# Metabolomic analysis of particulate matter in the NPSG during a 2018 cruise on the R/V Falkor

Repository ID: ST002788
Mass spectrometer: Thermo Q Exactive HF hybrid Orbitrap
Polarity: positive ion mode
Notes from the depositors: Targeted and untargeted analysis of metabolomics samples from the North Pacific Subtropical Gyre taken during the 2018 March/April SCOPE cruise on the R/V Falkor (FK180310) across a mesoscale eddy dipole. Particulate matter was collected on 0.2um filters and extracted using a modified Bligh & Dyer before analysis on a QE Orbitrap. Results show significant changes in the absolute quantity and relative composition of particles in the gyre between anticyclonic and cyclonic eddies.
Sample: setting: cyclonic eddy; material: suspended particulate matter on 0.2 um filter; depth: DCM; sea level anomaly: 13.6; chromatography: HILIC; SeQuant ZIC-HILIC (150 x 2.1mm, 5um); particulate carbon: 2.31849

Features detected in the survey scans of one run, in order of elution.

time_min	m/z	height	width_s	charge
5.95	283.116	1.5e5	40	-
5.95	385.184	1.2e5	28	-
5.95	325.164	9.8e4	41	-
5.95	151.148	9.4e4	151	-
5.95	100.113	8.8e4	25	-
5.96	164.057	2.0e5	31	-
5.96	271.154	1.7e5	154	-
5.96	346.186	1.2e5	68	-
5.96	315.180	1.0e5	66	-
5.96	357.191	9.7e4	341	-
5.96	381.231	9.4e4	52	-
5.96	420.223	9.3e4	32	-
5.96	318.155	9.1e4	151	-
5.96	231.123	8.8e4	15	-
5.96	300.181	8.6e4	192	-
5.98	222.134	1.3e5	21	-
5.98	287.148	1.2e5	75	-
5.98	107.072	1.1e5	24	-
5.98	237.112	9.0e4	51	-
5.98	313.996	8.0e4	15	-
5.98	202.108	7.8e4	158	-
5.98	297.050	7.7e4	55	-
5.99	275.149	8.6e4	97	-
6.01	126.066	3.0e5	9	-
6.01	309.041	2.4e5	6	-
6.01	118.419	2.2e5	5	-
6.01	109.077	2.2e5	7	-
6.01	367.095	1.9e5	8	-
6.01	166.098	1.5e5	40	-
6.01	247.167	1.4e5	50	-
6.01	139.123	1.2e5	88	-
6.01	122.071	1.2e5	16	-
6.01	139.087	1.2e5	5	-
6.01	267.121	9.1e4	417	-
6.01	299.185	9.1e4	15	-
6.01	259.118	8.8e4	119	-
6.01	152.082	8.4e4	17	-
6.01	227.091	8.1e4	122	-
6.01	278.196	8.0e4	19	-
6.01	271.191	7.3e4	22	-
6.02	276.144	2.6e5	471	-
6.02	332.170	1.0e5	161	-
6.02	266.223	8.1e4	123	-
6.02	159.117	7.4e4	48	-
6.04	163.112	1.0e5	139	-
6.04	113.096	8.8e4	142	-
6.04	317.160	7.8e4	17	-
6.04	106.066	7.0e4	144	-
6.04	221.117	7.0e4	64	-
6.04	243.159	6.3e4	13	-
6.04	253.105	6.2e4	32	-
6.04	310.311	5.9e4	9	-
6.05	123.092	1.1e5	163	-
6.05	335.190	7.9e4	127	-
6.05	355.174	6.9e4	26	-
6.05	466.265	6.6e4	12	-
6.05	336.165	6.0e4	9	-
6.05	221.154	5.8e4	6	-
6.08	93.138	9.7e4	28	-
6.08	218.103	6.7e4	38	-
6.08	374.254	6.0e4	8	-
6.08	220.155	6.0e4	14	-
6.08	251.985	5.3e4	8	-
6.10	394.208	6.6e4	35	-
6.12	138.137	1.0e5	20	-
6.12	183.138	8.5e4	131	-
6.12	268.155	6.5e4	33	-
6.12	321.210	5.7e4	18	-
6.12	273.170	5.5e4	24	-
6.13	161.100	1.6e5	22	-
6.13	242.139	1.2e5	133	-
6.13	285.030	9.9e4	51	-
6.13	244.191	6.2e4	13	-
6.13	235.133	5.8e4	14	-
6.13	137.107	5.4e4	9	-
6.15	151.123	1.5e5	140	-
6.15	170.089	1.3e5	165	-
6.15	272.149	8.7e4	126	-
6.15	85.065	8.4e4	158	-
6.15	118.154	8.1e4	5	-
6.15	406.208	6.9e4	26	-
6.15	149.060	6.0e4	12	-
6.15	336.326	5.9e4	17	-
6.15	385.222	5.5e4	17	-
6.15	277.200	5.2e4	10	-
6.16	151.075	1.3e5	155	-
6.16	208.116	1.2e5	16	-
6.16	137.060	7.7e4	152	-
6.16	170.970	6.8e4	25	-
6.16	434.275	6.7e4	69	-
6.16	110.105	6.2e4	9	-
6.16	258.170	5.6e4	8	-
6.18	119.086	1.9e5	125	-
6.18	231.123	8.2e4	108	-
6.19	191.089	1.3e5	18	-
6.19	172.097	1.2e5	136	-
6.19	226.180	9.4e4	143	-
6.19	454.265	5.6e4	23	-
6.21	205.090	1.2e5	21	-
6.21	241.155	1.2e5	159	-
6.21	147.081	7.2e4	56	-
6.21	96.089	6.5e4	129	-
6.21	385.184	6.3e4	24	-
6.21	193.086	5.1e4	7	-
6.21	379.215	4.9e4	7	-
6.22	185.154	6.7e4	149	-
6.22	299.185	6.7e4	65	-
6.22	108.081	6.6e4	162	-
6.22	359.169	5.8e4	16	-
6.22	119.069	5.4e4	6	-
6.22	167.118	5.4e4	26	-
6.22	295.154	5.2e4	9	-
6.22	107.050	5.1e4	11	-
6.24	184.105	7.0e4	124	-
6.24	183.113	6.0e4	33	-
6.24	313.044	5.7e4	5	-
6.25	240.123	6.3e4	28	-
6.25	240.143	6.0e4	17	-
6.25	257.101	5.1e4	9	-
6.28	140.059	8.3e4	15	-
6.30	139.052	6.3e4	8	-
6.31	149.133	6.8e4	167	-
6.31	284.197	5.1e4	9	-
6.34	176.128	3.0e5	20	-
6.36	102.034	5.6e4	11	-
6.36	101.080	5.0e4	16	-
6.36	71.050	4.9e4	14	-
6.36	319.195	4.4e4	9	-
6.37	225.079	1.7e5	19	-
6.37	165.128	9.8e4	140	-
6.37	193.086	5.3e4	8	-
6.37	203.139	5.3e4	11	-
6.37	359.206	4.8e4	8	-
6.39	122.071	6.2e4	8	-
6.41	127.112	6.9e4	129	-
6.41	140.079	5.3e4	22	-
6.41	235.133	5.1e4	12	-
6.44	201.025	1.7e5	16	-
6.44	188.038	6.3e4	7	-
6.45	125.060	2.8e5	180	-
6.45	266.075	2.7e5	13	-
6.45	251.985	6.7e4	7	-
6.45	204.087	6.1e4	16	-
6.45	329.196	5.9e4	7	-
6.45	243.159	5.6e4	9	-
6.47	143.049	5.4e4	20	-
6.47	257.101	5.3e4	9	-
6.50	85.077	2.4e5	5	-
6.50	127.050	2.1e5	40	-
6.50	140.082	2.1e5	4	-
6.50	122.071	7.8e4	4	-
6.50	109.040	7.7e4	39	-
6.50	152.082	7.2e4	16	-
6.50	281.174	5.2e4	7	-
6.50	115.123	5.1e4	7	-
6.51	144.085	2.2e5	18	-
6.51	176.111	1.1e5	29	-
6.51	172.133	7.0e4	32	-
6.51	105.045	5.0e4	19	-
6.51	284.149	4.7e4	9	-
6.53	271.191	5.8e4	8	-
6.54	142.086	5.5e4	22	-
6.58	88.040	6.6e4	49	-
6.58	319.195	5.4e4	8	-
6.58	157.122	4.8e4	13	-
6.59	278.196	6.1e4	11	-
6.59	102.128	5.0e4	6	-
6.61	259.154	5.4e4	6	-
6.62	131.118	1.6e5	178	-
6.62	395.142	1.1e5	15	-
6.62	175.036	9.6e4	26	-
6.62	136.076	7.3e4	45	-
6.62	93.041	6.6e4	29	-
6.62	420.223	5.8e4	9	-
6.62	288.217	4.5e4	7	-
6.64	221.084	7.3e4	4	-
6.64	362.181	6.8e4	14	-
6.64	113.000	5.5e4	10	-
6.64	345.191	4.9e4	8	-
6.64	85.029	4.9e4	7	-
6.67	214.107	8.0e4	117	-
6.67	232.118	7.3e4	128	-
6.67	240.142	6.1e4	42	-
6.67	223.097	5.9e4	11	-
6.67	145.086	5.6e4	18	-
6.67	159.085	5.4e4	18	-
6.68	234.134	2.4e5	181	-
6.68	190.013	2.1e5	28	-
6.68	256.079	1.6e5	14	-
6.68	215.065	1.4e5	19	-
6.68	156.052	1.2e5	15	-
6.68	138.028	1.0e5	16	-
6.68	228.080	9.6e4	18	-
6.68	198.113	8.4e4	37	-
6.68	161.133	7.1e4	20	-
6.68	188.092	6.7e4	91	-
6.68	240.123	6.5e4	21	-
6.68	184.097	6.3e4	43	-
6.68	244.191	5.8e4	60	-
6.68	307.194	5.7e4	7	-
